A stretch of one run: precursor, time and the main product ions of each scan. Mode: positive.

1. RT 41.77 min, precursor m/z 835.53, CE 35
strong (>30%): 803.02 794.14 752.86 738.80 696.53 548.57
medium (5-30%): 826.23 820.21 818.23 808.43 803.88 802.12 794.84 785.33 780.72 780.04 753.62 715.56 697.42 681.85 679.07 572.04 557.01 556.39 553.28 455.53 420.41 288.25

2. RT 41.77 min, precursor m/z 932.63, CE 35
strong (>30%): 914.98 879.39 654.51 506.26 486.16
medium (5-30%): 886.40 875.59 874.40 713.16 681.39 349.24

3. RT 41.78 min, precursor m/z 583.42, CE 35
strong (>30%): 491.30
medium (5-30%): 565.41 477.31 425.28 377.23 221.19
weak (<5%): 547.40 509.31 443.23 438.28 399.23 390.39 385.46 375.30 359.33 357.28 311.26 291.26 285.23 275.18 247.24 223.26 211.30 209.26 207.25 191.21 187.34 183.16

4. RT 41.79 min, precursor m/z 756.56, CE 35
strong (>30%): 727.66 601.65 502.29 494.53 476.35
medium (5-30%): 738.58 694.92 660.54 659.01 658.36 577.02 492.40 417.29 319.20 274.20
weak (<5%): 493.50 419.26

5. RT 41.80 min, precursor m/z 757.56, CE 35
strong (>30%): 574.60 520.31 503.36 502.32 494.04 476.55 475.93
medium (5-30%): 739.40 738.22 725.78 721.20 710.60 693.04 616.15 595.50 521.42 505.19 495.27 477.76 453.53 447.38 443.55 433.29 419.14 371.13 343.29 335.36 289.22

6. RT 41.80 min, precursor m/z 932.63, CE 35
strong (>30%): 914.40 875.76 682.45 681.48 654.46 429.58
medium (5-30%): 916.52 715.18 675.39 504.75 455.08 453.04

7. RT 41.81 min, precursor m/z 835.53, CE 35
strong (>30%): 802.94 794.33 696.42
medium (5-30%): 826.21 817.57 812.42 803.82 795.24 793.32 754.01 752.90 752.27 731.11 713.77 682.41 638.27 576.23 575.57 566.40 548.46 473.15
weak (<5%): 808.05 739.21 664.37 571.60 438.40 316.34 308.37

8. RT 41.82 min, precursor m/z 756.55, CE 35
strong (>30%): 738.50 665.14 601.47 520.28 502.58 494.27 476.38 434.22 425.56
medium (5-30%): 709.95 695.16 658.54 628.96 618.18 505.23 489.53 463.23 349.27

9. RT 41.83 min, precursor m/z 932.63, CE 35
strong (>30%): 797.34 756.05 633.37 621.46 603.26 538.32 295.15
medium (5-30%): 904.74 874.50 754.18

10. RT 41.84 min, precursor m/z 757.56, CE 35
strong (>30%): 740.74 739.16 697.61 627.19 601.90 574.48 503.52 500.12 495.47 476.46 472.98 463.18 389.67 372.99 335.12 317.47 295.36 282.49
medium (5-30%): 641.24 628.31 521.20 520.51 502.58 449.12 405.20 327.33 320.33 242.33

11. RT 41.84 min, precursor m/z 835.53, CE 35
strong (>30%): 802.83 752.85 696.41
medium (5-30%): 826.58 817.15 812.72 811.47 808.67 803.87 795.51 794.55 793.77 762.09 739.09 725.61 698.30 697.05 683.30 682.63 681.92 626.34 591.86 575.36 556.45 548.41 463.06 456.21 355.14

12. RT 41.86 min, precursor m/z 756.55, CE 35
strong (>30%): 680.24 601.38 502.46 494.35 476.24
medium (5-30%): 737.52 735.82 612.54 587.35 573.45 422.23
weak (<5%): 692.91 520.54 485.79

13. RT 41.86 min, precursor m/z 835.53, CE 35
strong (>30%): 803.67 802.74 794.23 752.73 696.28 548.34
medium (5-30%): 826.01 824.55 818.47 817.19 794.96 792.20 753.57 715.49 693.13 682.68 674.08 655.22 642.50 598.84 582.74 578.66 575.57 553.62 477.50 391.32 314.18
weak (<5%): 739.49

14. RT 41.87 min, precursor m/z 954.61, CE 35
strong (>30%): 936.65 873.63 570.49 333.68
medium (5-30%): 931.87 908.73 861.08 806.03 746.13 675.46 613.77 581.41 317.25 274.47

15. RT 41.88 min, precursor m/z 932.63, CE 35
strong (>30%): 896.81 697.59 655.34 603.32 592.19
medium (5-30%): 689.26 681.46 674.28

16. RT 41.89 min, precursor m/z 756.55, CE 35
strong (>30%): 520.20 502.25 501.03 494.47 476.31 443.20
medium (5-30%): 740.73 738.13 714.37 710.05 671.51 601.33 532.41 503.54 258.42

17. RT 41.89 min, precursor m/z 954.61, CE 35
strong (>30%): 908.29 865.47 715.46 698.53 694.12 674.41
medium (5-30%): 867.16 706.98 454.62 401.99 294.10

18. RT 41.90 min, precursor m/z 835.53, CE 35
strong (>30%): 817.85 803.10 752.80 739.09 696.42 548.36
medium (5-30%): 817.09 812.68 808.42 794.31 767.91 744.88 682.75 679.13 673.34 601.55 599.32 575.39 557.44 542.14 376.18 349.29 307.43
weak (<5%): 740.76 697.44 675.58 455.21 380.23

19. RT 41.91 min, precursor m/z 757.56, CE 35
strong (>30%): 739.37 555.90 521.37 520.41 502.51 495.52 494.24 477.49 476.20 436.13
medium (5-30%): 741.84 703.90 679.46 665.60 659.59 602.76 538.38 535.45 517.47 511.42 503.47 501.51 433.21 431.75 399.04 373.39 369.61 321.12

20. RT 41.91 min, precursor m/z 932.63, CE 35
strong (>30%): 681.16 636.78
medium (5-30%): 655.44 593.49 296.67

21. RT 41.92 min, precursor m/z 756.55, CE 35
strong (>30%): 672.99 520.10 502.53 494.18 476.21 424.07
medium (5-30%): 710.03 698.26 685.33 658.42 647.38 609.29 601.32 574.24 538.37 473.41 420.50
weak (<5%): 594.42 572.98 501.61

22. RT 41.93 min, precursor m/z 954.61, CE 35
strong (>30%): 895.22 881.19 842.35 814.10 792.35 699.82 659.98
medium (5-30%): 926.33 715.54 698.21 677.13

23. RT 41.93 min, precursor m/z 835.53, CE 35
strong (>30%): 803.56 802.82 795.01 753.03 696.44 548.31
medium (5-30%): 826.49 821.69 818.26 817.58 813.02 812.11 760.77 739.85 738.38 715.33 695.52 688.33 682.70 681.75 673.00 601.25 579.37 531.02 514.45 472.40 451.57 351.16

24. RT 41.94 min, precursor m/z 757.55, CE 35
strong (>30%): 521.24 520.30 502.24 495.22 494.22 476.24 363.29
medium (5-30%): 741.37 739.63 728.98 698.34 677.87 644.22 626.38 574.62 573.49 563.39 517.87 503.44 479.34 477.05 461.36 459.41 444.24 443.27 369.50 322.04 223.54

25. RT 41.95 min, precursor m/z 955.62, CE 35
strong (>30%): 866.04 778.79 614.83 604.85 488.46
medium (5-30%): 909.29 874.41 676.09

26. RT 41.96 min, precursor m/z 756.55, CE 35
strong (>30%): 520.20 502.48 494.47 476.22
medium (5-30%): 739.59 737.42 704.17 701.20 597.51 573.28 345.07
weak (<5%): 609.25 483.41

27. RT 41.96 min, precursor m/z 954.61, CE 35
strong (>30%): 893.98 840.70 792.22 613.21 486.15
medium (5-30%): 697.37 675.78 634.90

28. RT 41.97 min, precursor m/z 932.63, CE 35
strong (>30%): 910.77 681.26
medium (5-30%): 864.11 771.38 733.82 653.97 621.55 600.09 578.98 489.08 427.01 386.31

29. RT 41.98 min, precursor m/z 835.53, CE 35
strong (>30%): 817.76 802.87 794.36 752.92 697.02 696.09 548.41
medium (5-30%): 825.23 822.11 812.29 809.47 808.31 803.64 772.61 754.00 739.55 738.73 697.80 673.48 627.49 575.72 574.35 565.27 562.69 553.08 505.36 408.05 395.66

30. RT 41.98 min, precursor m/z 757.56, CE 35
strong (>30%): 739.50 573.63 521.47 503.39 502.44 494.50 476.57
medium (5-30%): 721.57 713.00 691.52 685.65 627.82 613.65 609.29 593.64 574.68 561.65 545.36 530.25 520.47 495.33 481.30 477.59 461.11 387.19 335.52 289.52 235.35

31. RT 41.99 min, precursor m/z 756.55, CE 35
strong (>30%): 615.85 601.31 573.66 553.14 520.52 502.37 494.32 476.39
medium (5-30%): 738.13 627.12 584.56 580.87 306.24

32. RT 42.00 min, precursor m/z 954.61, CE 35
strong (>30%): 882.80 863.29 824.26 768.55 764.98 716.49 683.00 613.45 559.09 293.11
medium (5-30%): 908.43 870.54 696.92 595.37 406.04

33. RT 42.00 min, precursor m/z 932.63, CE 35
strong (>30%): 604.11 493.49
medium (5-30%): 915.13 870.49 769.80 752.56 715.96 711.87 611.52 594.19 592.04 416.02

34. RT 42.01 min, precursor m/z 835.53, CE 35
strong (>30%): 817.61 803.50 802.82 794.90 794.14 752.97 696.23
medium (5-30%): 818.22 809.14 808.27 795.58 786.34 785.54 780.85 739.43 738.68 722.62 714.31 706.49 697.26 687.82 680.65 643.31 624.38 575.36 554.13 415.12 308.25

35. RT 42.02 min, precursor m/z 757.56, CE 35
strong (>30%): 739.51 520.40 503.40 502.28 476.45
medium (5-30%): 721.81 713.11 710.82 679.26 630.48 602.48 591.63 583.42 573.57 504.65 496.99 495.31 494.40 479.38 477.51 369.32 363.09 339.13 329.51 327.26 303.42 281.30 215.45

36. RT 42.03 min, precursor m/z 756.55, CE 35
strong (>30%): 738.34 601.48 573.25 520.58 502.20 494.43 476.28
medium (5-30%): 740.53 726.05 715.48 667.48 504.37 417.46

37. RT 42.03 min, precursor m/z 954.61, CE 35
strong (>30%): 824.90 778.42 456.06 450.06
medium (5-30%): 676.04

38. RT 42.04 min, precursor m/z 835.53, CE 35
strong (>30%): 802.80 794.38 752.77 696.49
medium (5-30%): 821.69 818.41 817.35 809.43 803.62 795.00 753.57 744.15 735.42 704.00 683.55 682.47 673.78 601.55 566.44 548.33 523.53 473.35 472.63 468.35 290.30
weak (<5%): 557.33 497.15 458.34

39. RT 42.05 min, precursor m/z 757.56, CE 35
strong (>30%): 739.56 601.58 502.46 494.27 477.36 476.32 443.31 405.23 375.36
medium (5-30%): 726.70 721.46 602.50 597.26 592.35 574.16 573.47 547.37 545.88 520.60 503.40 401.12 399.14 369.46 345.29 323.58 305.50 237.36 227.40

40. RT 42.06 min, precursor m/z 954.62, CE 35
strong (>30%): 813.30 792.06 668.37 379.43 359.21 308.40
medium (5-30%): 595.48 553.01 317.12

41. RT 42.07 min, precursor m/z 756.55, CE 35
strong (>30%): 502.48 494.29 476.22 364.61
medium (5-30%): 738.69 709.88 658.37 566.63 541.45 520.09 291.05
weak (<5%): 601.80 552.75

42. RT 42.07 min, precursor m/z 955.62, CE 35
strong (>30%): 881.44 647.38 520.91 468.93 465.46 313.46
medium (5-30%): 613.70 578.42

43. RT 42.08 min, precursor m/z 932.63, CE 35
strong (>30%): 889.64 754.80 682.23 636.63
medium (5-30%): 917.71 886.45 842.18 683.55 655.14 629.24 579.38 561.37 476.46 464.31 402.47 283.07

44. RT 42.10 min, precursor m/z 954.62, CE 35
strong (>30%): 905.67 698.33 672.22 613.49
medium (5-30%): 936.76 787.57 700.26 553.18 445.94

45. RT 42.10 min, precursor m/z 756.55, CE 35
strong (>30%): 725.13 601.46 548.96 520.08 504.01 502.18 494.36 476.31
medium (5-30%): 739.57 712.59 676.16 579.79 573.54 544.38 501.23 437.11
weak (<5%): 454.25

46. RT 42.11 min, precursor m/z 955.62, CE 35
strong (>30%): 792.64 749.80 688.54 578.35 505.31 490.35 337.12
medium (5-30%): 631.12 613.71 368.26

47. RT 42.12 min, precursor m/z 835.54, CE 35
strong (>30%): 803.03
medium (5-30%): 825.80 819.44 817.54 812.73 804.00 794.52 793.60 753.17 743.91 736.42 715.53 704.83 696.32 682.31 673.76 585.25 571.29 554.46 553.62 548.04
weak (<5%): 744.97 739.63 683.16 602.42 573.49 472.39 316.24

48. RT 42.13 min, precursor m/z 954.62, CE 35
strong (>30%): 936.18 858.89 613.64 445.45
medium (5-30%): 825.32 792.20 699.22 698.18 694.37 665.61 421.49 397.36 326.31

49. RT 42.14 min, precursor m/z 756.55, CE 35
strong (>30%): 738.13 520.07 502.47 494.29
medium (5-30%): 720.92 666.65 602.60 601.16 591.14 573.42 529.60 504.76 501.49 488.50 476.27 417.37 279.10
weak (<5%): 682.55 587.04 418.06

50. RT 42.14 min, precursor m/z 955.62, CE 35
strong (>30%): 937.38 882.26 659.44 549.23 348.07 317.41
medium (5-30%): 909.48 877.38 801.62 774.08 757.30 660.40 532.39 457.35 352.17 309.20

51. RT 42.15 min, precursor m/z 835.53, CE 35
strong (>30%): 802.97 794.46 753.11 696.55
medium (5-30%): 825.20 821.06 820.06 817.79 809.23 803.84 793.43 739.19 685.43 682.92 682.31 673.97 570.83 561.30 554.33 553.31 551.45 514.19 472.43 451.77
weak (<5%): 753.77 687.97 473.19 433.43

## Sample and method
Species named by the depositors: Spinacia oleracea
MS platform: LTQ-FT (Thermo Fisher Scientific)
This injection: cultivar: Nihon; tissue: leaf; organism: Spinacia oleracea
Study: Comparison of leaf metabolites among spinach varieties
